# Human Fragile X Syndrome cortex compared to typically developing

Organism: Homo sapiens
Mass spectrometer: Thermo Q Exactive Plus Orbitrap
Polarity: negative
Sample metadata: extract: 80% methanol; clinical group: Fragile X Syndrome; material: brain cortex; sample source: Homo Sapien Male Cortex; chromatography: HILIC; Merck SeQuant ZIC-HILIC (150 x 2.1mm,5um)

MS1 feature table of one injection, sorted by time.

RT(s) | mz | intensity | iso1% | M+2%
615 | 304.062 | 9.3e4 | - | -
615 | 230.997 | 3.4e4 | - | -
615 | 103.058 | 3.1e4 | - | -
616 | 363.055 | 2.7e5 | - | -
616 | 523.058 | 6.8e4 | 19 | -
616 | 213.143 | 3.3e4 | - | -
616 | 403.065 | 7.0e4 | - | -
616 | 384.033 | 5.6e4 | - | -
616 | 482.010 | 4.1e4 | - | -
618 | 107.035 | 2.2e5 | - | -
618 | 109.039 | 1.5e5 | - | -
618 | 132.056 | 1.0e5 | - | -
618 | 83.024 | 8.2e4 | - | -
618 | 535.085 | 8.1e4 | 18 | -
618 | 80.964 | 7.8e4 | - | -
618 | 121.050 | 5.2e4 | - | -
618 | 120.056 | 4.8e4 | - | -
618 | 198.954 | 3.7e4 | - | -
618 | 151.538 | 3.7e4 | - | -
618 | 82.040 | 3.1e4 | - | -
619 | 115.075 | 2.9e5 | - | -
619 | 180.521 | 9.0e4 | - | -
619 | 481.001 | 6.6e4 | - | -
619 | 108.037 | 5.0e4 | - | -
619 | 666.142 | 3.8e4 | - | -
620 | 151.037 | 1.9e5 | - | -
620 | 130.032 | 1.9e5 | - | -
620 | 200.056 | 7.1e4 | - | -
620 | 381.061 | 3.8e4 | - | -
620 | 110.035 | 3.5e4 | - | -
620 | 565.119 | 3.0e4 | - | -
621 | 244.046 | 3.7e4 | - | -
621 | 606.102 | 3.4e4 | - | -
621 | 462.030 | 3.2e4 | - | -
622 | 89.020 | 6.4e4 | - | -
622 | 345.040 | 4.8e4 | - | -
622 | 302.011 | 1.4e5 | 13 | -
622 | 286.070 | 7.7e4 | - | -
623 | 325.065 | 2.0e5 | 14 | -
623 | 461.027 | 1.7e5 | - | -
623 | 447.063 | 1.2e5 | 20 | -
623 | 423.042 | 8.3e4 | - | -
623 | 241.059 | 7.4e4 | - | -
623 | 89.020 | 7.0e4 | - | -
623 | 569.239 | 5.7e4 | - | -
623 | 173.117 | 4.6e4 | - | -
623 | 148.043 | 4.4e4 | - | -
623 | 74.989 | 4.0e4 | - | -
623 | 155.107 | 3.1e4 | - | -
623 | 133.991 | 3.1e4 | - | -
624 | 615.260 | 1.2e5 | 32 | -
624 | 630.279 | 4.3e4 | - | -
624 | 296.173 | 3.6e4 | - | -
624 | 685.111 | 3.2e4 | - | -
624 | 309.009 | 3.1e4 | - | -
625 | 285.086 | 6.0e4 | - | -
625 | 643.291 | 5.1e4 | 41 | -
625 | 445.024 | 3.1e4 | - | -
626 | 131.090 | 1.1e5 | - | -
626 | 332.021 | 6.5e4 | - | -
626 | 601.244 | 5.3e4 | - | -
626 | 156.066 | 3.5e4 | - | -
626 | 322.060 | 3.3e4 | - | -
626 | 629.275 | 1.1e5 | - | -
626 | 535.586 | 3.0e4 | - | -
629 | 126.027 | 3.5e4 | - | -
629 | 297.071 | 3.5e4 | - | -
629 | 545.103 | 2.3e5 | 23 | -
629 | 393.109 | 7.9e4 | 19 | -
629 | 593.159 | 3.8e4 | 21 | -
631 | 121.028 | 3.2e5 | - | -
631 | 368.059 | 6.1e4 | 19 | -
631 | 89.020 | 5.4e4 | - | -
631 | 314.906 | 4.7e4 | - | -
631 | 206.163 | 4.1e4 | - | -
631 | 123.901 | 3.0e4 | - | -
632 | 152.926 | 3.8e4 | - | -
632 | 257.078 | 3.1e4 | - | -
633 | 272.061 | 1.1e5 | - | -
633 | 471.066 | 8.7e4 | - | -
633 | 113.023 | 3.4e4 | - | -
633 | 142.050 | 3.3e4 | - | -
633 | 166.065 | 3.1e4 | - | -
635 | 201.135 | 6.4e4 | - | -
635 | 238.898 | 3.7e4 | - | -
635 | 398.955 | 3.1e4 | - | -
635 | 336.888 | 3.5e4 | - | -
636 | 114.055 | 2.6e5 | - | -
636 | 136.948 | 8.3e4 | - | -
636 | 117.074 | 3.4e4 | - | -
636 | 122.032 | 3.4e4 | - | -
636 | 558.168 | 3.1e4 | - | -
637 | 356.862 | 3.2e4 | - | -
638 | 209.030 | 1.5e5 | - | -
638 | 252.924 | 1.1e5 | - | -
638 | 414.977 | 6.5e4 | - | -
638 | 149.008 | 6.0e4 | - | -
638 | 160.061 | 4.9e4 | - | -
638 | 100.039 | 3.2e4 | - | -
638 | 312.891 | 1.0e5 | - | -
